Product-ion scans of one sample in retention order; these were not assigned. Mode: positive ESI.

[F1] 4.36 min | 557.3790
447.199[27]; 415.185[22]; 384.135[23]; 289.198[28]; 288.196[372]; 287.184[103]; 286.182[999]; 284.199[79]; 273.201[123]; 272.203[714]; 272.091[25]; 271.190[170]; 270.186[689]; 227.134[22]; 212.116[26]; 186.091[23]; 185.075[28]; 177.072[21]; 162.052[45]; 159.068[35]; 158.060[21]; 144.048[28]

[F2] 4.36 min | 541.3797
521.205[25]; 399.210[26]; 395.246[26]; 388.319[35]; 304.087[29]; 290.058[26]; 288.205[45]; 287.192[29]; 286.182[67]; 276.165[25]; 274.224[26]; 273.205[121]; 272.202[999]; 271.186[240]; 270.185[973]; 270.010[32]; 233.081[30]; 212.097[25]; 202.117[24]; 186.091[25]; 185.084[98]; 184.079[54]

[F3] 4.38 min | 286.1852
286.183[999]; 240.140[61]; 226.123[54]; 212.107[89]; 199.097[75]; 198.093[444]; 188.071[93]; 186.078[45]; 185.083[130]; 184.077[478]; 183.069[166]; 176.069[47]; 175.064[184]; 174.056[56]; 173.082[48]; 172.077[178]; 171.067[48]; 162.057[100]; 160.074[55]; 159.069[445]; 158.061[176]; 146.060[72]

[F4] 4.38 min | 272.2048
272.202[999]; 270.187[472]; 198.093[23]; 188.073[13]; 186.088[66]; 185.082[137]; 184.076[276]; 175.064[47]; 173.082[29]; 172.076[171]; 168.081[34]; 160.072[50]; 159.069[281]; 158.061[12]; 146.059[16]

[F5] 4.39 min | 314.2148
314.211[999]; 312.199[86]; 230.102[86]; 202.088[180]; 199.101[99]; 198.098[116]; 197.083[95]; 190.067[92]; 188.075[141]; 185.083[111]; 184.073[243]; 176.072[173]; 175.065[171]; 174.060[123]; 173.080[72]; 172.076[284]; 170.060[79]; 163.055[86]; 162.049[109]; 159.068[428]; 158.061[169]; 146.062[257]

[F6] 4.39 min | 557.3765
555.303[22]; 485.275[21]; 289.198[31]; 288.197[327]; 287.184[141]; 286.180[807]; 276.201[24]; 274.187[57]; 273.205[140]; 272.203[711]; 271.187[135]; 270.188[999]; 268.177[23]; 198.095[78]; 185.086[23]; 184.087[22]; 174.057[27]

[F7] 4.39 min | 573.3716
487.707[30]; 298.222[32]; 289.197[66]; 288.196[572]; 287.182[155]; 286.182[999]; 284.199[26]; 270.185[29]; 212.106[42]; 162.052[29]; 155.029[22]

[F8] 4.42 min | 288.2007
288.198[999]; 286.181[256]; 200.104[19]; 199.093[21]; 198.092[89]; 188.071[74]; 186.085[84]; 185.083[16]; 184.076[82]; 183.068[15]; 176.067[48]; 175.063[153]; 173.078[18]; 172.076[96]; 163.057[15]; 162.056[69]; 160.072[38]; 159.069[270]; 158.061[38]; 147.068[23]; 146.061[42]; 144.046[16]

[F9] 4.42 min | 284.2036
284.200[999]; 240.139[105]; 212.107[195]; 202.089[88]; 200.096[155]; 199.098[147]; 198.092[938]; 188.070[174]; 186.059[464]; 185.083[197]; 184.076[504]; 183.068[218]; 176.065[128]; 175.063[374]; 174.055[134]; 173.086[66]; 172.076[377]; 160.076[268]; 159.068[895]; 158.062[288]; 146.062[158]; 130.065[65]

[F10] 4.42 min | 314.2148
314.213[999]; 312.188[196]; 296.200[99]; 271.189[90]; 240.130[99]; 231.138[96]; 227.095[99]; 200.105[111]; 198.095[147]; 188.067[150]; 184.074[349]; 183.066[129]; 176.066[238]; 175.064[493]; 174.055[223]; 173.085[171]; 172.079[229]; 161.053[111]; 160.070[259]; 159.067[536]; 146.060[93]; 81.070[111]

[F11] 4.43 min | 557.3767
385.297[22]; 290.188[23]; 289.199[75]; 288.195[344]; 287.170[40]; 286.184[218]; 285.198[53]; 284.199[196]; 273.205[110]; 272.202[838]; 271.187[226]; 270.186[999]; 268.177[21]; 186.096[30]; 185.080[30]; 184.078[20]; 175.050[21]

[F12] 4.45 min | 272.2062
272.205[999]; 270.188[355]; 198.093[21]; 186.092[68]; 185.085[137]; 184.078[343]; 173.082[79]; 172.078[376]; 168.083[30]; 160.074[78]; 159.071[707]; 158.061[18]

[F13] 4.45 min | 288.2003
288.199[999]; 286.184[146]; 270.188[20]; 212.105[10]; 202.087[17]; 200.094[14]; 198.093[12]; 189.077[16]; 188.072[76]; 186.080[24]; 185.086[13]; 184.078[36]; 176.067[45]; 175.064[170]; 174.059[12]; 172.078[47]; 162.057[46]; 160.073[35]; 159.069[195]; 158.061[32]; 147.070[25]; 146.061[43]

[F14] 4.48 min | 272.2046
272.203[999]; 270.188[215]; 198.092[16]; 187.091[6]; 186.086[44]; 185.084[82]; 184.077[158]; 175.065[17]; 174.087[8]; 173.081[41]; 172.077[178]; 168.082[18]; 161.078[7]; 160.073[50]; 159.070[320]; 158.061[11]; 130.069[10]

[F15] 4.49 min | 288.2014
288.199[999]; 286.183[81]; 270.188[18]; 214.121[10]; 200.105[10]; 189.080[10]; 188.072[44]; 187.095[7]; 186.086[77]; 176.069[29]; 175.064[156]; 174.057[10]; 173.081[13]; 172.077[65]; 163.058[13]; 162.056[50]; 160.072[34]; 159.069[238]; 158.062[21]; 147.068[29]; 146.059[22]; 144.045[10]

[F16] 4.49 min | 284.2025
284.200[301]; 227.096[58]; 201.074[78]; 200.075[171]; 199.094[41]; 198.094[179]; 189.081[60]; 188.071[311]; 186.058[999]; 185.081[74]; 184.082[170]; 176.069[84]; 175.064[652]; 174.055[96]; 173.083[50]; 172.077[126]; 171.071[50]; 162.055[78]; 159.069[213]; 158.060[62]; 147.073[46]; 146.061[382]

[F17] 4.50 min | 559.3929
382.912[37]; 298.225[54]; 296.927[27]; 291.232[26]; 290.200[31]; 289.200[361]; 288.200[707]; 286.163[46]; 273.205[317]; 272.205[999]; 271.190[157]; 270.187[767]; 244.118[30]; 231.245[33]; 213.083[33]; 200.092[31]; 186.108[44]; 185.075[45]; 177.021[25]; 159.064[32]; 107.085[44]; 81.070[32]

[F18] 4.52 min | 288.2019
288.201[999]; 286.184[63]; 270.188[23]; 214.124[14]; 200.105[14]; 189.078[11]; 188.072[52]; 187.093[16]; 186.089[99]; 176.069[27]; 175.065[138]; 174.061[11]; 173.083[25]; 172.077[116]; 162.057[91]; 160.073[44]; 159.070[430]; 158.062[49]; 147.069[24]; 146.062[21]; 144.046[15]; 130.066[14]

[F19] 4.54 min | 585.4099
416.056[26]; 314.212[54]; 312.212[22]; 310.177[21]; 302.207[22]; 301.201[24]; 300.199[60]; 299.227[102]; 298.218[999]; 296.201[176]; 289.197[79]; 288.197[602]; 286.193[24]; 273.223[28]; 209.107[28]; 184.131[35]; 172.078[33]; 144.049[25]; 129.060[22]; 85.026[28]

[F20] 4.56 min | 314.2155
314.213[999]; 296.202[129]; 230.121[98]; 216.106[43]; 212.109[73]; 202.087[47]; 198.091[90]; 196.072[43]; 189.075[63]; 188.073[109]; 185.082[103]; 184.075[200]; 183.067[75]; 176.073[82]; 175.065[181]; 174.056[70]; 172.077[268]; 162.055[117]; 160.075[88]; 159.068[389]; 158.063[76]; 146.062[58]

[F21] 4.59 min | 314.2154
314.213[999]; 296.205[120]; 216.103[74]; 212.107[62]; 210.097[81]; 199.098[68]; 198.090[119]; 196.081[57]; 188.070[175]; 186.085[86]; 185.082[56]; 184.075[220]; 176.070[129]; 175.063[177]; 174.055[122]; 173.082[102]; 172.077[431]; 162.057[128]; 160.074[121]; 159.068[496]; 158.063[84]; 146.057[74]

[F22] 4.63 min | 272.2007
272.202[999]; 270.186[444]; 244.187[47]; 212.107[55]; 200.101[50]; 186.057[234]; 185.083[170]; 184.073[160]; 177.081[62]; 175.062[108]; 174.074[62]; 173.090[41]; 172.077[221]; 169.081[100]; 168.084[61]; 167.064[47]; 160.074[44]; 159.074[277]; 147.065[64]; 146.064[42]; 144.058[45]; 93.053[58]

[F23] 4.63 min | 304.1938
302.212[999]; 287.178[103]; 286.188[100]; 230.122[139]; 216.108[84]; 215.134[103]; 207.096[87]; 202.084[232]; 200.074[97]; 199.102[110]; 189.085[84]; 188.078[77]; 186.063[106]; 178.049[103]; 176.064[432]; 175.064[841]; 172.074[84]; 161.080[81]; 160.070[81]; 159.070[370]; 154.063[119]; 146.060[180]

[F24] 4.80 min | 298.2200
298.219[999]; 296.199[100]; 214.126[16]; 212.110[16]; 210.089[64]; 200.101[32]; 198.088[31]; 188.064[24]; 187.093[16]; 186.086[77]; 185.081[154]; 184.076[283]; 182.095[16]; 175.065[26]; 174.049[20]; 173.082[84]; 172.077[236]; 168.083[22]; 160.075[67]; 159.067[354]; 158.061[47]; 146.059[29]

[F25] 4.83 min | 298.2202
298.219[999]; 296.198[79]; 225.141[12]; 211.097[32]; 210.089[12]; 198.094[31]; 187.126[11]; 186.091[71]; 185.081[150]; 184.077[345]; 183.069[18]; 175.059[13]; 174.047[28]; 173.085[61]; 172.076[224]; 168.088[25]; 162.052[12]; 161.080[12]; 160.066[13]; 159.069[253]; 146.068[16]; 130.068[16]

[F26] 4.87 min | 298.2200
298.218[999]; 296.201[99]; 212.107[18]; 211.105[16]; 210.090[60]; 200.103[15]; 199.098[19]; 198.091[42]; 197.085[27]; 196.079[19]; 186.089[90]; 185.083[259]; 184.077[372]; 183.069[40]; 173.083[51]; 172.077[175]; 168.082[59]; 160.075[35]; 159.069[274]; 158.061[24]; 145.051[31]; 90.077[10]

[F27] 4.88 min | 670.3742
565.309[83]; 561.300[87]; 527.314[313]; 503.251[406]; 382.270[83]; 381.264[999]; 364.126[106]; 357.184[209]; 333.118[142]; 315.108[353]; 313.131[136]; 263.043[85]; 245.038[199]; 239.085[81]; 221.028[136]; 211.135[112]; 184.053[97]; 171.140[292]; 153.131[286]; 153.070[91]; 135.118[130]; 129.058[156]

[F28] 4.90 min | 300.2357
300.234[999]; 298.218[664]; 198.089[37]; 186.091[69]; 185.084[137]; 184.077[248]; 175.067[14]; 173.082[47]; 172.076[189]; 168.081[31]; 160.073[32]; 159.069[271]; 158.059[19]

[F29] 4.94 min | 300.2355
300.233[999]; 298.217[473]; 214.124[9]; 198.093[22]; 187.091[12]; 186.087[39]; 185.082[87]; 184.076[159]; 173.079[35]; 172.076[139]; 168.081[27]; 160.071[20]; 159.068[182]; 158.063[14]

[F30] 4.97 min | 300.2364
300.234[999]; 298.218[471]; 214.128[10]; 198.090[34]; 186.089[41]; 185.083[128]; 184.076[153]; 173.084[34]; 172.076[152]; 168.082[20]; 160.073[20]; 159.069[195]; 158.059[15]

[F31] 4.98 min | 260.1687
260.169[999]; 258.142[68]; 223.107[76]; 210.088[68]; 198.131[57]; 189.050[47]; 188.065[91]; 186.056[51]; 176.071[53]; 175.063[429]; 162.052[51]; 159.072[55]; 148.070[74]; 147.068[106]; 146.058[98]; 119.072[38]

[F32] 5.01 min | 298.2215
298.218[999]; 214.125[8]; 199.094[17]; 198.092[55]; 187.092[11]; 186.090[77]; 185.083[236]; 184.077[381]; 173.081[35]; 172.076[155]; 170.059[9]; 168.082[58]; 160.073[38]; 159.069[191]; 158.062[15]; 130.063[10]

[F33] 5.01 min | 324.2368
246.133[112]; 238.123[104]; 224.108[171]; 212.109[96]; 200.110[130]; 199.094[197]; 198.095[576]; 196.068[96]; 190.030[112]; 186.091[324]; 185.078[143]; 184.076[317]; 183.073[114]; 182.095[221]; 178.034[148]; 172.073[999]; 168.079[83]; 160.079[176]; 159.068[254]; 146.029[132]; 145.052[83]; 114.035[83]

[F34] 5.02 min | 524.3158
488.454[97]; 409.162[94]; 382.264[138]; 381.259[794]; 379.244[110]; 358.198[124]; 357.190[741]; 298.225[113]; 235.089[78]; 229.142[101]; 227.102[113]; 211.130[999]; 189.155[92]; 187.059[110]; 177.022[83]; 171.139[134]; 169.043[221]; 153.131[285]; 135.121[152]; 129.052[113]; 116.987[76]; 85.031[104]

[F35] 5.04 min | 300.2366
300.234[999]; 298.218[198]; 214.121[5]; 198.094[8]; 187.094[5]; 186.093[22]; 185.082[48]; 184.076[101]; 173.081[28]; 172.077[157]; 168.082[12]; 160.074[30]; 159.069[229]; 158.062[6]

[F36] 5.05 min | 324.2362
324.233[999]; 256.173[91]; 242.157[36]; 224.106[46]; 212.112[86]; 210.087[35]; 200.106[70]; 199.099[182]; 198.092[416]; 186.094[54]; 185.083[122]; 184.075[239]; 183.067[112]; 173.080[122]; 172.076[485]; 170.095[39]; 168.079[73]; 160.076[71]; 159.068[327]; 158.060[63]; 144.071[38]; 137.006[54]

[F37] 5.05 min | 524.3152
409.747[54]; 382.257[57]; 381.260[999]; 379.245[92]; 368.040[56]; 358.174[51]; 357.187[853]; 331.130[51]; 329.158[82]; 317.130[65]; 287.123[62]; 253.140[59]; 245.100[64]; 211.131[455]; 187.055[92]; 183.137[50]; 173.007[54]; 171.134[115]; 169.045[115]; 153.123[160]; 136.120[51]; 135.113[101]

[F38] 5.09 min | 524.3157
509.312[80]; 381.263[899]; 373.158[56]; 358.177[63]; 357.189[999]; 305.133[178]; 281.118[60]; 248.741[107]; 245.108[147]; 245.029[80]; 212.135[78]; 211.129[392]; 187.057[107]; 185.017[121]; 171.137[209]; 170.985[53]; 169.044[80]; 168.146[63]; 159.001[72]; 153.126[163]; 111.080[54]; 98.980[62]

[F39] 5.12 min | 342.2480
342.247[999]; 340.227[362]; 324.233[96]; 244.140[114]; 239.120[76]; 238.123[85]; 228.130[82]; 214.083[138]; 210.097[99]; 200.105[70]; 199.088[107]; 198.091[142]; 186.086[155]; 184.076[116]; 173.082[67]; 172.079[181]; 162.060[68]; 161.088[63]; 160.071[234]; 159.069[240]; 158.063[85]; 132.046[79]

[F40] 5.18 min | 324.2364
324.233[999]; 224.110[34]; 214.117[21]; 212.107[20]; 211.096[28]; 210.092[28]; 199.096[85]; 198.094[314]; 197.084[19]; 196.076[26]; 190.035[23]; 186.089[86]; 185.081[90]; 184.075[219]; 183.066[84]; 182.093[24]; 173.084[69]; 172.076[399]; 168.080[25]; 160.075[116]; 159.069[253]; 158.062[24]

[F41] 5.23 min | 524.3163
391.157[96]; 382.262[73]; 381.264[999]; 357.192[785]; 355.201[73]; 305.128[71]; 287.117[98]; 270.179[69]; 263.076[90]; 258.178[77]; 245.105[114]; 245.035[138]; 212.134[67]; 211.133[934]; 203.106[79]; 185.014[67]; 179.020[79]; 171.138[106]; 169.047[132]; 154.131[73]; 153.130[165]; 116.988[106]

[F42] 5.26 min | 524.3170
521.452[52]; 453.271[46]; 433.262[45]; 423.258[52]; 411.200[55]; 382.260[74]; 381.260[999]; 358.191[94]; 357.188[838]; 318.129[65]; 294.111[69]; 287.118[56]; 263.118[93]; 263.045[66]; 221.122[46]; 211.130[681]; 187.060[216]; 186.073[67]; 172.135[80]; 171.139[114]; 153.129[319]; 135.115[49]

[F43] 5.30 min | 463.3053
463.300[999]; 317.164[55]; 271.129[55]; 243.119[77]; 208.907[46]; 186.087[71]; 170.135[46]; 131.008[46]

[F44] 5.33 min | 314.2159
314.217[999]; 312.230[103]; 310.222[98]; 286.218[79]; 260.046[67]; 245.105[76]; 209.082[76]; 200.102[74]; 198.096[62]; 189.074[91]; 188.071[516]; 187.005[72]; 186.057[342]; 185.090[129]; 184.073[103]; 175.794[81]; 175.064[870]; 170.074[65]; 160.098[81]; 159.066[72]; 147.068[175]; 128.988[65]

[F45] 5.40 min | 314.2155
314.216[999]; 312.199[121]; 297.323[56]; 263.139[56]; 260.046[74]; 228.096[70]; 216.099[63]; 214.126[60]; 213.083[65]; 212.079[58]; 202.086[60]; 200.077[130]; 188.069[132]; 187.057[197]; 186.054[324]; 184.096[53]; 176.064[179]; 175.066[197]; 172.075[79]; 161.056[74]; 156.047[56]; 146.058[90]

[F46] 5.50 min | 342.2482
342.245[999]; 340.260[122]; 339.253[53]; 327.095[100]; 292.082[67]; 284.161[89]; 283.260[81]; 242.150[95]; 212.107[70]; 200.078[61]; 198.096[109]; 188.074[81]; 186.059[189]; 185.080[103]; 176.073[75]; 175.062[278]; 173.083[67]; 172.078[175]; 162.052[86]

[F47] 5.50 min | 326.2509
326.251[999]; 263.122[44]; 263.046[47]; 253.110[44]; 236.098[45]; 221.110[52]; 215.097[55]; 205.092[45]; 203.088[47]; 202.054[52]; 197.083[45]; 190.033[167]; 185.093[68]; 185.014[53]; 184.076[114]; 173.093[71]; 172.071[103]; 168.080[47]; 159.069[74]; 149.134[49]; 146.021[62]; 93.010[62]

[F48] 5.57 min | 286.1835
286.185[999]; 284.335[126]; 279.038[56]; 220.100[56]; 214.080[51]; 205.823[45]; 204.244[68]; 202.086[85]; 201.079[60]; 200.069[94]; 188.069[253]; 187.066[77]; 186.056[573]; 184.079[62]; 175.063[577]; 174.054[113]; 173.100[45]; 159.068[90]; 158.061[47]; 147.059[64]; 146.059[66]; 133.051[68]

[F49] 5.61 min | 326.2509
326.250[999]; 324.276[28]; 249.072[29]; 237.115[35]; 231.090[33]; 227.092[28]; 226.095[40]; 219.986[38]; 208.115[29]; 198.087[31]; 190.039[38]; 186.094[46]; 185.085[209]; 184.076[165]; 173.077[40]; 172.075[105]; 168.084[49]; 160.081[35]; 159.069[127]; 146.025[34]; 131.066[27]; 119.002[29]

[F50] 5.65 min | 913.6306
907.347[84]; 577.506[80]; 558.929[33]; 557.354[84]; 556.355[340]; 555.351[999]; 553.325[98]; 495.253[38]; 442.305[38]; 409.288[135]; 390.394[31]; 381.254[58]; 358.186[48]; 357.181[44]; 334.001[36]; 263.066[51]; 239.163[77]; 212.141[51]; 211.128[70]; 181.150[37]; 169.051[36]; 162.075[51]

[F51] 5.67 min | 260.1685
258.147[256]; 244.177[113]; 230.160[133]; 216.145[148]; 188.076[89]; 186.057[212]; 176.064[113]; 175.060[999]; 174.978[64]; 174.056[153]; 147.065[226]; 124.972[108]

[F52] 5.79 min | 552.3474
537.349[56]; 510.879[56]; 425.266[47]; 410.292[59]; 409.292[999]; 385.216[209]; 358.186[51]; 357.185[536]; 322.762[48]; 313.101[49]; 291.710[59]; 291.144[58]; 273.131[47]; 239.161[191]; 211.130[507]; 198.095[59]; 188.052[56]; 187.057[69]; 181.157[78]; 177.012[82]; 169.048[142]; 163.147[99]

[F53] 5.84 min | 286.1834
286.184[999]; 284.204[48]; 270.186[63]; 244.177[76]; 241.147[63]; 237.137[52]; 214.089[48]; 201.104[52]; 200.079[54]; 189.089[63]; 188.072[189]; 187.057[106]; 186.055[501]; 184.076[85]; 176.067[109]; 175.063[413]; 174.057[137]; 162.052[89]; 160.094[50]; 158.060[70]; 147.067[61]; 146.060[61]

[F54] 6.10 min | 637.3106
637.306[186]; 582.246[173]; 581.244[999]; 525.187[279]; 518.384[163]; 471.140[83]; 470.102[90]; 469.120[216]; 442.465[86]; 413.052[103]; 393.085[690]; 355.035[73]; 353.295[76]; 338.032[63]; 337.028[189]; 306.995[80]; 239.054[193]; 189.168[100]; 177.182[106]; 169.072[116]; 163.019[86]; 147.120[136]

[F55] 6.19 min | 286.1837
273.211[130]; 270.164[154]; 252.768[92]; 240.130[92]; 212.116[203]; 203.088[145]; 202.081[140]; 198.086[92]; 188.067[540]; 187.057[261]; 186.058[946]; 185.083[82]; 184.085[246]; 176.061[130]; 175.063[999]; 174.066[188]; 147.071[232]; 146.064[159]

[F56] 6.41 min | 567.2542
567.262[200]; 524.265[89]; 518.515[77]; 385.209[94]; 369.355[146]; 368.356[418]; 328.324[103]; 311.287[135]; 300.308[80]; 294.061[999]; 265.254[343]; 199.164[74]; 195.172[92]; 191.178[117]; 177.165[74]; 153.122[169]; 149.134[80]; 135.118[77]; 119.086[77]; 113.097[106]; 109.100[103]; 83.085[94]

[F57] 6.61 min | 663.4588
661.498[31]; 608.390[86]; 607.644[23]; 607.394[276]; 571.995[21]; 553.331[50]; 552.330[185]; 551.328[890]; 522.428[31]; 497.398[24]; 497.274[34]; 496.271[337]; 495.265[999]; 441.205[48]; 440.205[174]; 439.202[484]; 384.148[130]; 383.143[399]; 363.165[48]; 328.086[39]; 327.083[118]; 251.041[46]

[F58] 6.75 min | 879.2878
666.418[24]; 475.082[51]; 474.106[73]; 473.102[473]; 472.108[213]; 471.106[999]; 378.249[24]; 286.041[105]; 268.014[21]; 218.107[44]; 217.108[379]; 213.148[24]; 173.116[40]; 172.114[328]; 116.053[39]

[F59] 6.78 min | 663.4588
609.398[23]; 608.388[115]; 607.388[273]; 599.278[23]; 553.335[59]; 552.332[205]; 551.328[766]; 541.169[22]; 497.278[52]; 496.267[291]; 495.265[999]; 441.212[35]; 440.205[180]; 439.203[708]; 384.143[119]; 383.143[432]; 363.162[31]; 327.079[171]; 251.044[21]; 147.117[24]

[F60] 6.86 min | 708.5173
665.456[54]; 664.456[243]; 663.452[381]; 610.366[60]; 609.406[100]; 608.395[166]; 607.388[713]; 565.565[69]; 552.332[318]; 551.328[953]; 538.401[60]; 533.855[74]; 498.252[89]; 497.257[69]; 496.265[659]; 495.264[796]; 495.078[54]; 440.217[192]; 439.822[40]; 439.205[999]; 384.150[74]; 383.133[83]

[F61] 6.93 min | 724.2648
687.436[21]; 686.435[293]; 686.234[21]; 685.434[999]; 685.230[54]; 684.235[35]; 683.233[114]; 667.210[22]

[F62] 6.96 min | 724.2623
687.452[40]; 686.445[222]; 685.440[999]; 685.238[59]; 684.235[58]; 683.237[106]; 495.267[23]

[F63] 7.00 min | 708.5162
680.084[55]; 664.471[190]; 663.458[442]; 643.284[70]; 608.399[122]; 607.540[52]; 607.390[463]; 568.454[70]; 553.313[49]; 552.329[219]; 551.332[442]; 497.266[60]; 496.274[140]; 495.273[999]; 441.210[52]; 440.197[65]; 439.739[60]; 439.202[312]; 383.152[99]; 376.814[185]; 327.085[65]

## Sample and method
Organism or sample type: Pseudomonas aeruginosa
Instrument: microTOF LC
Genotype: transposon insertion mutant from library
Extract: ethyl acetate/methanol
Strain: PA14
Title: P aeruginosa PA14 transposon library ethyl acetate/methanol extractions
